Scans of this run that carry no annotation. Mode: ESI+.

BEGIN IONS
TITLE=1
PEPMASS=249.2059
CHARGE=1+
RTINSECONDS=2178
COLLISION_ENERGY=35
100.959 3
114.916 20
115.968 21
117.098 7
118.071 7
132.944 4
173.120 50
174.108 100
176.120 6
180.168 1
190.002 1
204.217 2
208.215 5
209.126 3
222.194 2
229.154 2
232.032 13
END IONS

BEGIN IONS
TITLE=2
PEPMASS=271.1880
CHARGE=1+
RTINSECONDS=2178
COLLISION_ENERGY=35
114.103 3
116.094 4
139.168 3
147.183 6
153.063 3
154.174 4
161.139 5
172.010 4
174.197 6
179.072 3
180.918 5
186.152 7
194.164 3
206.007 3
209.194 5
211.215 14
224.116 6
225.225 3
226.079 3
229.277 25
231.007 7
234.224 5
234.950 5
238.929 5
252.168 26
253.232 100
255.000 3
261.800 3
END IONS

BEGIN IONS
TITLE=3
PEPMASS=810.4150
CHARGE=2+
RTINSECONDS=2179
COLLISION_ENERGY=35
308.196 3
439.230 2
456.218 2
666.051 12
666.869 3
679.828 27
680.576 34
722.677 14
723.638 4
728.106 3
736.578 100
737.520 21
787.828 11
788.608 10
792.753 3
793.527 6
801.256 3
801.996 14
994.314 4
995.499 2
1065.491 9
1066.428 4
1164.496 19
1165.447 11
1166.446 4
1221.521 7
1222.501 6
1223.437 2
END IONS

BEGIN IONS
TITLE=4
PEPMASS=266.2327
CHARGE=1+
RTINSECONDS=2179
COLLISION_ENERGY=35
247.175 2
249.011 100
END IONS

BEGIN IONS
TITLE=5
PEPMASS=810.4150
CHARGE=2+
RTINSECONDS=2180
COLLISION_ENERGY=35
456.205 3
665.813 6
666.413 8
667.044 3
680.135 52
680.994 14
722.777 14
723.600 4
727.716 3
736.265 31
737.052 100
788.265 12
788.968 6
793.556 6
794.372 3
801.761 21
802.433 38
994.343 3
995.429 4
1065.447 7
1066.458 7
1067.326 2
1164.466 14
1165.450 18
1166.521 6
1221.498 6
1222.516 8
1223.586 2
END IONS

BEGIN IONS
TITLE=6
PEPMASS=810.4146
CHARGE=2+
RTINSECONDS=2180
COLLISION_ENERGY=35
456.238 4
665.768 12
666.508 16
679.868 59
680.540 48
681.581 4
722.397 13
723.057 11
727.563 6
728.420 4
736.306 100
737.008 90
737.913 7
787.852 17
788.544 14
792.774 4
793.521 10
801.927 20
994.267 7
995.402 3
1065.470 10
1066.439 8
1164.473 29
1165.448 20
1166.494 7
1221.636 12
1222.527 7
1223.550 4
END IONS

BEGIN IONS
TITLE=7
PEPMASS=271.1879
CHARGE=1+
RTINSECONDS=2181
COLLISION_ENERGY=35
102.971 5
109.142 6
134.064 5
135.176 6
171.169 8
174.139 19
186.882 9
194.159 10
197.214 7
205.846 7
207.124 9
207.772 5
211.178 5
214.169 10
222.062 7
223.150 6
224.174 15
230.268 11
230.986 12
235.200 11
239.115 19
240.921 5
242.087 16
242.907 10
252.233 79
253.172 100
254.250 42
258.790 12
END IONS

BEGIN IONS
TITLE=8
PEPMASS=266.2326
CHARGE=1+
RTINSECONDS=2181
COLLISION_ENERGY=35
247.204 3
248.979 100
END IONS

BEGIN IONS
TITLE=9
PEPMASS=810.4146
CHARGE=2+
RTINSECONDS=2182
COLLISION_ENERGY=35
308.269 2
439.223 2
456.180 2
666.125 11
666.979 3
680.135 45
680.982 10
722.704 11
723.472 4
727.796 2
736.074 4
736.825 100
737.970 3
788.222 13
788.993 4
793.662 4
801.775 26
802.490 30
994.386 3
995.380 3
1065.435 7
1066.493 5
1164.469 15
1165.486 14
1166.457 4
1221.476 5
1222.513 8
1223.627 2
END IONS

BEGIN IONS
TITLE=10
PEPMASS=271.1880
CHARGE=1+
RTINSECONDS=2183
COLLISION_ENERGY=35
147.082 8
151.128 4
153.187 11
153.955 3
180.858 7
186.225 3
201.220 3
204.172 5
206.122 9
210.263 9
211.269 4
212.882 18
214.121 27
216.251 3
223.923 11
225.086 4
230.119 8
230.930 16
235.211 13
239.262 13
242.184 22
251.297 20
252.274 54
253.218 100
254.287 59
254.981 3
259.214 3
263.101 17
END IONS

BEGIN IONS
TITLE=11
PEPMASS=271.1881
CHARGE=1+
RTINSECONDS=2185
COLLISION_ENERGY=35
80.995 2
103.044 8
118.843 2
143.087 7
145.137 4
147.156 5
152.896 9
157.103 8
159.208 2
169.144 4
189.028 6
193.102 4
197.189 6
201.104 6
209.152 5
213.214 4
215.170 5
223.131 7
225.215 8
226.080 3
227.143 5
229.094 3
239.179 3
243.145 8
251.002 14
253.289 100
254.728 6
262.156 6
END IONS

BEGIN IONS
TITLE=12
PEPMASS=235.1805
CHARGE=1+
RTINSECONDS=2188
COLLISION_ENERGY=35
86.046 100
87.082 56
166.140 9
END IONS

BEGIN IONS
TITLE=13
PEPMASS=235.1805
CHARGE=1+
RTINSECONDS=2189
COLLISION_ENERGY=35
86.088 100
87.133 6
END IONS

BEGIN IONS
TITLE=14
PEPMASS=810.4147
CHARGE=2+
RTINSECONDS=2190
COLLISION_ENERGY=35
666.222 16
666.907 4
679.799 23
680.467 63
681.570 3
722.719 17
723.501 6
727.753 4
728.537 5
736.298 40
736.898 100
737.499 28
787.865 6
788.625 20
793.640 9
801.387 4
802.171 72
803.128 9
994.333 5
995.456 5
1065.514 9
1066.457 9
1164.461 21
1165.429 26
1166.473 7
1221.478 8
1222.413 10
1223.563 4
END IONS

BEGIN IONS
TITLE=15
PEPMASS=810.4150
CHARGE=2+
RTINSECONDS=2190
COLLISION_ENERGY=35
308.239 3
456.194 2
538.263 2
666.099 12
667.001 3
680.059 48
681.070 10
722.387 7
723.081 8
727.714 3
728.445 2
736.601 100
737.611 16
788.065 14
789.002 3
793.100 6
794.058 3
801.723 10
802.509 2
994.441 4
1065.455 7
1066.521 4
1164.425 19
1165.532 11
1166.525 3
1221.495 9
1222.545 6
1223.626 2
END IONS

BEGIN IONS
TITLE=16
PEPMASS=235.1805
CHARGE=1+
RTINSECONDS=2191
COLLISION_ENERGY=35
86.060 100
87.119 6
END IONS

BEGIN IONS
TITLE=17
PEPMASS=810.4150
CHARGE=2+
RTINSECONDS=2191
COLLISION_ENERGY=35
308.232 2
456.189 3
665.877 7
666.538 7
679.799 26
680.521 31
681.549 3
722.647 12
723.502 3
727.676 3
728.651 3
736.598 100
737.429 17
738.085 5
787.778 8
788.487 10
793.237 7
794.075 4
801.790 24
802.566 6
994.356 4
1065.349 9
1066.411 4
1164.393 19
1165.497 12
1166.529 4
1221.480 8
1222.516 5
END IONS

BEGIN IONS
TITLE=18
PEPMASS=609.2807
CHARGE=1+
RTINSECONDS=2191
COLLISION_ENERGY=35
174.115 2
192.140 2
195.072 14
196.103 6
224.263 3
236.156 6
237.155 3
337.223 3
349.352 2
365.206 7
366.229 11
367.287 2
368.236 7
369.291 11
397.209 52
398.194 100
399.144 2
414.332 2
435.208 3
436.243 8
437.218 12
448.200 54
449.197 91
561.319 2
577.480 6
578.297 29
592.244 3
593.216 2
END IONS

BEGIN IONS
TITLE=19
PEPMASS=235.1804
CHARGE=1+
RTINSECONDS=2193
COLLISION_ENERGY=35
86.009 100
87.056 7
166.076 1
END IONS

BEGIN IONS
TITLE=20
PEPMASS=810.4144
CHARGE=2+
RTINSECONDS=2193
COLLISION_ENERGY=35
308.260 2
439.159 2
456.257 3
665.896 7
666.552 7
671.597 2
680.108 48
681.089 8
722.413 5
723.096 7
728.126 3
736.602 100
737.585 16
788.031 15
788.952 5
793.173 5
793.919 3
801.817 25
802.501 5
994.344 4
995.448 2
1065.402 7
1066.453 4
1164.455 17
1165.473 12
1166.480 4
1221.515 7
1222.563 5
END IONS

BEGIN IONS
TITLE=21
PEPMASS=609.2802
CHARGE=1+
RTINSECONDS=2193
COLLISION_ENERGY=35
174.084 3
175.174 1
195.032 18
196.085 6
224.171 3
236.202 7
337.292 3
349.267 2
365.215 8
366.256 13
367.245 2
368.229 9
369.177 9
381.244 3
397.267 64
398.248 98
414.437 2
434.329 2
435.462 4
436.224 9
437.147 12
448.225 71
449.312 100
561.303 3
577.262 9
578.251 35
592.266 6
593.367 3
END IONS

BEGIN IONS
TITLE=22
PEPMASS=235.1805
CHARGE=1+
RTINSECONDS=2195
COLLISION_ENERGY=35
86.045 100
87.127 5
END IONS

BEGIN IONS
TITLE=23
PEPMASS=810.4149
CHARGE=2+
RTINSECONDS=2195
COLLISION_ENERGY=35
308.325 3
439.109 2
456.080 2
665.834 8
666.547 6
679.832 24
680.525 30
681.555 3
722.632 13
723.703 3
727.743 4
736.554 100
737.521 18
788.105 18
789.036 3
793.303 4
794.111 4
801.797 28
802.511 6
994.429 3
995.353 3
1065.419 8
1066.494 4
1164.445 18
1165.442 11
1166.485 5
1221.509 6
1222.498 5
END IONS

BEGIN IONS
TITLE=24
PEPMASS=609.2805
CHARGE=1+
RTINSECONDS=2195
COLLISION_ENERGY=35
174.011 3
192.180 2
195.081 19
196.110 6
224.172 3
236.111 8
237.083 2
337.225 2
349.198 2
365.233 9
366.229 12
368.289 8
369.231 9
397.204 79
398.250 100
404.203 2
414.217 2
434.290 2
435.247 3
436.182 13
437.155 12
448.238 84
449.226 93
561.168 2
577.213 9
578.341 38
592.280 5
593.248 3
END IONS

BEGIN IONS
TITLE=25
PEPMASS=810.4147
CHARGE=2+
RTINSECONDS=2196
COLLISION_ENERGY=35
308.261 5
439.113 4
456.152 6
538.421 4
666.096 21
666.961 5
680.039 97
681.006 17
722.595 26
723.479 8
728.329 4
736.284 100
736.891 86
737.508 42
788.048 33
789.096 7
793.224 11
794.091 9
801.742 30
994.436 10
995.484 4
1065.426 17
1066.429 7
1164.489 30
1165.432 24
1166.562 5
1221.470 15
1222.562 11
END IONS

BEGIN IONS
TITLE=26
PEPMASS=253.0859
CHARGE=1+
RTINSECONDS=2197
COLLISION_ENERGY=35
103.079 3
107.004 2
128.933 11
151.030 100
152.072 8
165.018 2
179.134 4
197.177 4
207.237 4
210.942 2
225.127 9
235.129 4
238.044 19
239.211 3
END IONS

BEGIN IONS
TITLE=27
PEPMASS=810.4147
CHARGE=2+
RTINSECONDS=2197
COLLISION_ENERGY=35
308.157 3
456.193 3
538.275 2
665.864 6
666.513 13
679.805 25
680.517 42
722.776 14
723.589 3
727.822 3
728.625 2
736.664 100
737.451 25
787.804 5
788.537 15
793.201 4
794.031 5
802.158 64
994.462 4
995.464 3
1065.498 7
1066.440 7
1164.428 17
1165.487 18
1166.571 5
1221.448 7
1222.502 9
1223.542 2
END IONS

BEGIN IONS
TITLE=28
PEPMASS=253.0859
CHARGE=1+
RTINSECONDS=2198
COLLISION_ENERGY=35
103.073 4
129.003 14
150.984 100
152.091 8
167.159 5
169.186 4
179.068 3
185.164 3
197.165 7
225.158 8
235.235 3
238.086 17
239.150 3
END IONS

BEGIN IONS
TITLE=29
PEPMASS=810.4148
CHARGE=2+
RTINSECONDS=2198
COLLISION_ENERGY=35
308.196 3
456.197 2
666.049 11
667.014 4
679.819 31
680.577 23
681.480 3
722.630 11
723.501 2
727.641 3
728.423 2
736.572 100
737.549 16
788.096 13
789.015 4
793.222 7
794.091 3
801.811 11
802.513 2
994.440 4
1065.409 9
1066.505 3
1164.416 17
1165.504 11
1166.465 4
1221.502 6
1222.461 4
1223.493 2
END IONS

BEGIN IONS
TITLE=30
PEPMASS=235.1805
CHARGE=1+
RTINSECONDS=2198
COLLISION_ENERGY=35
86.051 100
87.127 6
END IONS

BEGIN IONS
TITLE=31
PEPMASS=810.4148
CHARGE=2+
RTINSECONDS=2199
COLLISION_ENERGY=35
308.263 4
456.194 4
538.166 3
666.180 24
667.018 3
679.837 38
680.538 56
722.691 20
723.580 5
727.787 3
736.392 65
737.005 100
787.799 6
788.561 21
793.540 9
794.736 4
802.037 85
803.011 7
994.402 5
995.409 4
1065.379 10
1066.389 10
1164.488 26
1165.495 23
1166.490 6
1221.426 11
1222.516 10
1223.585 4
END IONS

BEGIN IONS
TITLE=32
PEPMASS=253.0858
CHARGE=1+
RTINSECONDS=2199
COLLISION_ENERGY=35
103.079 1
107.014 1
128.982 3
130.083 1
151.028 23
152.096 2
167.153 1
179.117 1
185.077 1
197.167 1
225.093 2
238.121 4
239.159 1
253.085 100
END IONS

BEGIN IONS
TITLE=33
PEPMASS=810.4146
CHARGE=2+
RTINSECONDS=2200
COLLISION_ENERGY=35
308.111 3
456.249 2
538.258 2
665.864 10
666.590 7
679.747 28
680.584 35
722.688 14
723.605 3
727.678 5
736.597 100
737.544 20
788.072 19
789.118 4
792.628 2
793.473 7
801.784 14
802.743 3
994.444 4
995.495 2
1065.377 10
1066.490 6
1164.449 20
1165.453 11
1166.540 4
1221.483 8
1222.568 5
1223.455 2
END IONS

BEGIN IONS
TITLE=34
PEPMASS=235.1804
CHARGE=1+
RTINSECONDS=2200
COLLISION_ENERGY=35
86.050 100
87.129 6
END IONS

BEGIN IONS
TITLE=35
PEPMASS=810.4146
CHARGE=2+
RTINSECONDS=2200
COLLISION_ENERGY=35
308.210 4
456.195 3
665.850 9
666.509 13
679.857 21
680.472 53
681.482 4
722.314 3
723.071 18
728.577 3
736.406 36
737.109 100
788.337 15
789.080 7
793.583 9
801.499 4
802.273 65
994.333 4
995.418 5
1065.586 9
1066.508 8
1067.413 3
1164.538 17
1165.510 21
1166.482 7
1221.560 5
1222.501 10
1223.384 4
END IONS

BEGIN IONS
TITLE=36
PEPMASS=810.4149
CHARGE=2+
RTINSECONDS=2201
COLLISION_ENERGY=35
308.251 3
456.187 2
538.232 2
666.140 11
667.049 3
680.042 52
681.044 13
722.588 12
723.533 2
727.733 5
736.540 100
737.429 17
738.046 5
788.105 15
789.102 3
792.705 2
793.601 6
794.580 3
801.428 4
802.043 11
994.399 3
1065.469 7
1066.494 4
1164.498 20
1165.545 11
1166.520 4
1221.557 8
1222.530 6
END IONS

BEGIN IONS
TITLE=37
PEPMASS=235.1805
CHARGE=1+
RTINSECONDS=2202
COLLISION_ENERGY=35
86.034 100
87.067 62
166.052 7
END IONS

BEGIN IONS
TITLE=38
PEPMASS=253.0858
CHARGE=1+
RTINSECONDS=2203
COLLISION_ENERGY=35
103.110 4
129.036 13
151.031 100
152.114 9
167.077 3
169.203 2
179.049 3
185.187 2
197.188 4
225.145 8
238.091 17
239.149 3
END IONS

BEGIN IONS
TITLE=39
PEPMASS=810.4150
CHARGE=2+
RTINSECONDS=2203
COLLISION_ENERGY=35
308.209 4
555.320 4
666.041 18
667.090 7
680.034 74
681.033 14
722.602 20
723.522 6
727.740 6
736.377 100
737.062 79
737.947 6
787.796 13
788.569 18
793.246 11
794.175 4
801.285 4
802.047 21
994.460 7
995.468 4
1065.425 15
1066.558 6
1164.431 32
1165.482 20
1166.525 5
1221.513 12
1222.574 8
1223.540 4
END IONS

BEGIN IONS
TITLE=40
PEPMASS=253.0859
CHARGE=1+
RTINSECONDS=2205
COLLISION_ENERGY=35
103.035 3
129.068 14
150.981 100
152.034 7
167.086 4
169.209 2
179.101 3
185.160 2
197.191 5
225.192 9
238.041 16
239.202 4
END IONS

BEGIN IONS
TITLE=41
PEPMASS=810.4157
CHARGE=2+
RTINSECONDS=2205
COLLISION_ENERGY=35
308.174 5
456.179 4
666.070 22
666.904 6
679.799 48
680.517 49
681.425 5
722.586 20
723.577 6
727.613 5
736.392 100
737.041 84
737.889 7
787.800 14
788.451 14
793.048 10
793.710 6
794.616 4
801.775 20
994.380 6
995.429 4
1065.420 14
1066.478 6
1164.446 29
1165.495 22
1166.516 6
1221.472 13
1222.531 8
END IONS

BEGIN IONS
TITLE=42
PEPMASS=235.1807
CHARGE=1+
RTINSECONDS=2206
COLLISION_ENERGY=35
86.046 100
87.089 53
166.113 9
END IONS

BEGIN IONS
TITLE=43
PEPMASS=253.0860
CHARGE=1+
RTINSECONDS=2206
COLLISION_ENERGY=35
103.079 5
129.047 15
151.017 100
152.108 11
167.188 3
179.040 2
185.073 3
225.176 8
226.257 2
238.156 21
239.113 3
END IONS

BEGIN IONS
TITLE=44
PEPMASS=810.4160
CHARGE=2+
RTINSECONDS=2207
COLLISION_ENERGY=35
456.181 2
538.171 2
666.042 13
667.018 4
679.778 29
680.517 32
681.375 3
722.439 9
723.124 7
727.684 4
736.561 100
737.531 20
787.806 10
788.535 9
792.754 3
793.457 2
794.120 4
801.338 4
802.018 12
994.396 5
995.356 3
1065.405 10
1066.435 5
1164.387 19
1165.433 11
1166.491 5
1221.467 8
1222.517 5
END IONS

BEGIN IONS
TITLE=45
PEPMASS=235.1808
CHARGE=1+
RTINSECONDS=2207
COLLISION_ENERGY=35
86.079 100
87.076 53
166.044 8
END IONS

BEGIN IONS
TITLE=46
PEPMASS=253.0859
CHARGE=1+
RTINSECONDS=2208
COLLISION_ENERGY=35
103.029 3
123.036 3
129.126 13
151.055 100
152.100 10
165.164 2
167.020 5
169.012 6
179.039 2
185.205 2
197.196 5
225.052 7
238.149 16
239.198 3
END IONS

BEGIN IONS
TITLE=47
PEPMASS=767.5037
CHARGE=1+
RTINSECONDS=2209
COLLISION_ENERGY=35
609.190 2
636.350 3
637.404 1
654.308 7
655.301 2
665.276 1
704.212 1
705.339 1
721.271 2
722.263 5
723.282 3
731.299 5
732.511 2
739.253 8
740.428 2
749.336 100
750.329 32
END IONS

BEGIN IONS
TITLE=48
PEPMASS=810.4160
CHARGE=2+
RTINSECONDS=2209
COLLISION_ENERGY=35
308.154 4
456.182 4
626.323 3
665.857 18
666.604 8
679.812 57
680.471 45
722.358 13
723.087 11
727.756 4
736.360 100
736.985 75
788.096 28
788.931 4
793.123 6
793.968 6
801.813 60
802.483 10
994.319 7
995.402 5
1065.419 14
1066.469 7
1164.408 36
1165.468 20
1166.495 4
1221.500 15
1222.459 8
1358.556 4
END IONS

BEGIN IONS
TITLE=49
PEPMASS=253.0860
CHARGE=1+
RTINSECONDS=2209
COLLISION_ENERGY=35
103.074 4
118.889 2
128.998 14
150.976 100
152.101 12
167.154 5
169.213 2
179.152 4
181.974 2
185.058 3
197.129 4
225.141 11
226.141 2
238.170 19
239.180 3
END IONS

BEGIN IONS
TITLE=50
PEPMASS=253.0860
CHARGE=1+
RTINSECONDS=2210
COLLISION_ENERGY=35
103.109 3
129.092 11
151.026 100
152.126 7
167.197 4
169.111 3
178.985 4
182.112 3
197.141 4
225.095 7
238.173 18
239.167 2
END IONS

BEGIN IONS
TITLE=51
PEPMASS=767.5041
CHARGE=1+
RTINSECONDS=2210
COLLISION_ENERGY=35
609.292 2
636.258 4
637.337 1
654.295 7
655.385 2
705.372 1
721.184 2
722.249 5
723.290 3
731.383 5
732.382 2
739.269 8
740.383 2
749.335 100
750.427 30
END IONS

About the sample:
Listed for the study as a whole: Jatropha curcas, blank sample
MS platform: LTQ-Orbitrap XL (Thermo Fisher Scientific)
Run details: tissue: fruit; organism: Jatropha curcas; dev stage: stage 3; isolate: KDRI2022_SE15_JC0003
Study: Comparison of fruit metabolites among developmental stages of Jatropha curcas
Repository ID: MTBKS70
